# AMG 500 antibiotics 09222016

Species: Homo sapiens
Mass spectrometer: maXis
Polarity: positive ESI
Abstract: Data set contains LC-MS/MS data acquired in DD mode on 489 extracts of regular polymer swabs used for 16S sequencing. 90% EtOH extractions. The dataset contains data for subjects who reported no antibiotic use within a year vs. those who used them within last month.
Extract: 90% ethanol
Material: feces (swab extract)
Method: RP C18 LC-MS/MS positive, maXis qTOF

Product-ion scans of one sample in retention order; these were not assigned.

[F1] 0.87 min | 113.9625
mz  rel. int.
83.0605  412
90.9485  999
109.9594  487
113.9609  874

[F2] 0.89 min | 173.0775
mz  rel. int.
84.9560  45
107.9936  48
109.1024  68
114.0633  47
116.0581  53
120.9802  55
122.0220  40
126.9715  48
127.0734  38
128.0161  32
129.9788  61
131.9349  65
132.0037  211
137.0415  61
137.1265  18
137.9711  35
142.9677  83
145.9850  45
148.9756  65
149.9414  166
150.0127  274
151.0109  43
152.1765  30
156.1063  66
156.9572  58
163.0206  53
167.9533  61
167.9732  115
168.1271  90
173.0754  999

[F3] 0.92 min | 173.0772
mz  rel. int.
81.9723  38
83.0552  94
84.9609  210
143.9959  57
148.9760  180
149.9347  151
149.9600  94
150.0129  146
151.9432  92
154.9583  54
173.0786  999

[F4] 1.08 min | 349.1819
mz  rel. int.
93.0648  36
140.0280  23
149.0151  21
150.9893  25
155.9754  12
164.0989  36
173.9858  19
199.1660  46
206.0204  38
229.0504  22
247.0601  23
259.8177  19
267.8997  33
284.8503  13
285.0614  31
285.8575  19
293.9020  37
296.7730  41
301.9877  37
305.9121  22
308.9367  23
309.1208  42
319.1457  15
320.0783  40
320.8982  34
321.0602  28
326.1335  38
336.8549  26
336.9832  20
346.7271  22
346.9740  12
347.1310  90
347.1536  100
347.6516  11
349.1816  999

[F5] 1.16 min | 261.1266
mz  rel. int.
84.9608  181
141.0930  108
158.9720  65
170.0613  67
174.0479  92
181.0402  103
186.1263  35
190.9488  81
198.9540  86
199.1641  95
209.9675  43
213.9180  46
241.9148  76
252.9634  81
255.9115  81
255.9515  89
261.1292  999

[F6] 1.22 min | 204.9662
mz  rel. int.
74.9498  134
95.0487  134
110.1076  196
128.9491  167
141.9553  162
153.0656  244
159.9818  134
161.0642  186
163.9326  153
178.1174  999
181.9517  229
204.9676  215

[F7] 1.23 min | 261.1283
mz  rel. int.
105.0683  44
114.9722  80
137.0078  91
137.8687  77
139.0455  94
165.9651  88
169.0881  63
185.0744  102
198.8995  88
205.9250  151
205.9651  85
216.1322  80
258.0374  74
261.1278  999

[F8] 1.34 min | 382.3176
mz  rel. int.
90.0408  59
94.0396  44
109.0659  49
135.9427  42
140.9969  30
154.0047  30
156.1358  357
183.1058  48
183.1476  999
184.1488  28
195.0544  35
197.9978  30
200.1745  39
209.8932  50
229.0714  57
229.1650  39
230.0963  48
231.0355  57
241.8561  36
248.0792  47
257.0106  38
293.8672  38
316.8616  43
323.1732  35
328.8619  38
331.2178  147
335.1536  40
338.8705  53
339.2140  47
350.8792  52
355.2166  29
359.1962  36
359.2455  54
363.3099  55
376.2319  47
377.2361  50

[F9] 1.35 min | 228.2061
mz  rel. int.
83.0180  90
93.0671  97
97.9663  66
97.9958  122
105.9394  167
113.9611  49
114.9697  164
118.9663  219
121.1099  167
128.9414  94
131.9696  80
144.9664  111
149.0971  122
153.9561  188
154.9645  129
159.9659  153
163.9372  108
181.9502  999
183.1478  80
184.9370  132
186.9537  794
186.9944  66
198.9567  90
204.9644  682
211.1657  101
221.9022  84

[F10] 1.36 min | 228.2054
mz  rel. int.
74.9531  160
85.1001  153
90.9434  103
113.9642  153
114.9706  118
118.0666  118
121.1040  50
128.9516  210
135.9412  145
136.9509  145
136.9986  153
141.9366  137
142.0828  92
145.9309  69
146.9624  252
147.9618  72
153.9572  236
158.9627  145
163.1136  187
163.9429  145
171.9902  114
173.9957  160
181.9504  999
186.9522  317
202.0851  172
203.9398  153
204.9607  309
223.0325  172

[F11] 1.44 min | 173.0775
mz  rel. int.
84.9579  73
90.8928  82
108.9135  112
122.0153  57
124.0912  63
130.9393  76
131.9285  120
132.0064  84
134.0153  207
136.0696  343
143.9926  93
144.9822  139
145.0732  191
149.9443  125
149.9598  120
149.9823  82
150.0143  286
154.0811  106
154.9461  95
154.9615  112
157.1079  76
167.9455  79
173.0769  999

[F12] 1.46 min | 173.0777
mz  rel. int.
84.9574  82
86.9708  58
99.0021  37
103.9579  76
107.9492  37
109.1030  39
113.0287  57
113.9648  57
116.0039  44
125.9591  50
129.0555  70
131.9288  52
131.9541  52
136.0726  142
142.9844  55
145.0741  129
148.9809  78
149.9384  168
150.0130  352
150.0812  76
154.9717  61
155.1046  18
157.1381  40
159.9766  47
161.0809  68
173.0774  999

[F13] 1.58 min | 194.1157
mz  rel. int.
84.9426  103
89.0588  286
107.9588  80
131.9455  87
133.0813  39
135.0387  193
136.9731  77
149.0236  103
151.0964  87
168.7885  103
171.0152  119
171.9587  55
177.0951  135
178.9947  132
188.9977  106
194.1153  999

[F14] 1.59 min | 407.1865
mz  rel. int.
119.0851  58
129.0702  60
148.0324  46
173.9604  35
179.9821  47
213.0397  43
257.1025  52
272.0037  17
280.1953  33
290.9952  66
298.3643  52
299.0450  39
315.0973  33
317.1954  30
337.2002  24
339.2163  37
349.1315  42
349.1797  42
350.1833  24
355.2020  33
355.8469  33
357.2217  43
358.2387  95
362.1948  22
363.7809  23
368.2260  49
369.1572  43
381.8404  43
391.1928  40
405.2587  46
407.1880  999

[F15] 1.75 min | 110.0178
mz  rel. int.
86.0061  194
87.0045  999
87.0741  76
87.8695  83
95.0125  166
96.0102  215
97.0092  527
99.1061  278
105.0157  264
106.0133  264

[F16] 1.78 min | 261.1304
mz  rel. int.
95.0829  351
123.0791  311
149.1332  702
153.9804  324
206.0129  405
215.1215  486
216.1033  432
221.0071  999
237.8699  648
242.0114  418
247.1721  472
259.2374  216

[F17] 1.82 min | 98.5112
mz  rel. int.
74.9520  118
86.0054  93
87.0033  412
90.9469  182
96.0100  999
96.1095  38

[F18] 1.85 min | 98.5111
mz  rel. int.
96.0090  999
97.0069  106
98.5110  320

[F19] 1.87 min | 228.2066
mz  rel. int.
89.9387  135
109.0938  98
113.9627  131
114.9684  188
118.9418  71
118.9685  83
125.0878  79
128.9482  210
131.9724  131
132.9264  113
141.9560  143
142.9656  98
145.9310  165
146.9606  484
148.9776  143
153.9521  146
161.9645  124
163.9354  541
167.9963  124
181.9495  999
187.9538  86
196.9246  68
204.9663  601
214.1735  41
228.2090  90

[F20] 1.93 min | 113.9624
mz  rel. int.
90.9457  999
107.9365  142
108.9571  668
113.9632  663

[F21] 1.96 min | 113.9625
mz  rel. int.
85.0267  133
90.9467  999
100.9436  201
108.9565  729
113.9629  767

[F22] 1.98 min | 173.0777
mz  rel. int.
80.9928  48
84.9616  134
90.8987  36
97.9941  81
102.9693  107
104.0081  36
113.9646  38
116.1037  64
122.0146  58
131.9280  92
133.9019  30
136.0762  99
140.9476  46
143.9916  77
145.0753  63
149.9394  145
150.0138  429
151.0164  49
152.1967  30
154.0791  66
154.9373  59
155.9742  54
163.0068  41
167.9551  84
169.9504  46
170.0876  155
173.0759  999

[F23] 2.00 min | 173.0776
mz  rel. int.
80.9960  148
84.9551  134
89.0586  138
101.0435  187
102.9685  88
117.9339  99
122.0215  148
127.0235  134
127.0661  162
127.1083  85
128.9215  134
131.9748  117
132.9559  64
145.0060  131
145.0727  205
147.0924  64
148.9720  106
149.9372  152
150.0141  212
154.0810  162
161.0237  92
162.0068  176
165.9677  106
173.0750  999

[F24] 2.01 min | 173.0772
mz  rel. int.
90.9009  48
126.9680  80
128.0220  46
128.0463  54
129.0197  60
131.9336  60
132.0000  52
132.9800  60
138.0661  82
143.9893  108
145.0752  64
147.0711  94
148.9751  34
149.9371  84
149.9588  64
150.0124  116
150.0736  44
154.9673  58
167.9498  52
167.9714  66
170.0832  66
173.0757  999

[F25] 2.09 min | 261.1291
mz  rel. int.
116.0721  91
145.0946  75
146.9060  61
156.9762  42
193.0004  134
224.9133  70
228.9299  42
238.9175  54
243.0583  35
246.9406  108
249.9303  80
252.9668  73
261.1282  999

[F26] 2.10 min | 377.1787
mz  rel. int.
130.0819  83
144.9925  60
149.0246  93
156.0802  67
184.9800  44
193.0301  86
216.9302  53
216.9981  79
219.0783  63
237.0626  53
248.8926  39
253.9164  53
257.8735  46
265.0459  86
271.0797  44
273.0829  104
293.0861  70
317.2444  56
328.8304  53
329.1948  42
332.8311  81
333.1190  104
333.8033  65
334.1381  74
335.1699  125
337.1850  65
340.1484  26
343.1241  56
353.8731  39
354.1955  56
375.2048  102
377.1760  999

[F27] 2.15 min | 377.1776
mz  rel. int.
89.0570  120
109.0498  95
142.9832  181
146.0928  123
165.0177  111
167.9688  61
178.0529  105
185.9154  95
194.1626  135
203.9343  92
204.0216  120
242.9746  77
253.0805  61
257.0631  77
258.0267  86
258.0515  71
262.8460  77
287.8885  114
293.0435  68
294.0376  83
316.8953  129
321.2155  55
321.8712  101
331.1702  98
333.8579  74
336.1452  92
342.8125  117
346.4175  80
355.1864  68
356.2133  37
358.9266  83
369.8329  92
375.1489  154
375.1974  61
377.1763  999

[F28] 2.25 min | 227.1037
mz  rel. int.
110.9523  111
115.0045  91
118.9406  88
119.9464  108
123.9478  91
136.9521  123
139.0521  149
145.0150  134
145.9254  96
147.0447  108
150.0030  137
152.0552  105
154.9680  96
157.9704  91
160.0537  143
161.0637  123
163.0272  365
163.9394  82
174.0695  108
177.0384  96
179.0216  105
181.0368  412
181.9506  269
183.0763  427
186.9551  257
189.0424  73
196.0881  88
203.9327  82
204.9653  476
205.0916  371
206.0974  105
207.0520  564
208.0538  85
221.0719  99
225.0632  184
227.1031  999

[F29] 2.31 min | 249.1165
mz  rel. int.
85.0812  11
90.0149  12
100.9890  17
107.0677  14
117.0609  9
123.0431  10
126.0448  12
129.1375  8
137.0058  14
139.0499  35
145.0145  21
147.0483  11
152.0579  11
155.0258  8
157.0157  8
161.0182  13
161.0642  80
162.0690  11
163.0264  101
164.0243  12
174.0735  23
181.0381  91
183.0794  58
189.0422  11
196.0863  20
204.0566  14
205.0893  45
207.0521  150
211.0392  9
225.0621  40
226.9869  8
227.1017  64
229.0980  9
233.0666  40
234.0167  10
249.1165  999

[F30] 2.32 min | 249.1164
mz  rel. int.
89.0598  10
116.9341  20
118.0465  15
127.0346  14
137.0117  10
139.0525  23
143.0008  27
145.0183  26
148.0576  30
151.0227  9
152.0602  11
160.0583  24
161.0147  16
161.0625  47
163.0267  117
163.0609  11
181.0385  81
183.0739  36
187.0263  11
189.0444  28
191.0195  13
196.0872  10
205.0899  34
207.0563  100
208.0544  10
213.1482  15
221.0634  17
225.0677  21
226.9552  21
227.1045  62
228.9911  11
230.0701  11
231.0539  15
233.0700  72
247.0860  17
249.1163  999
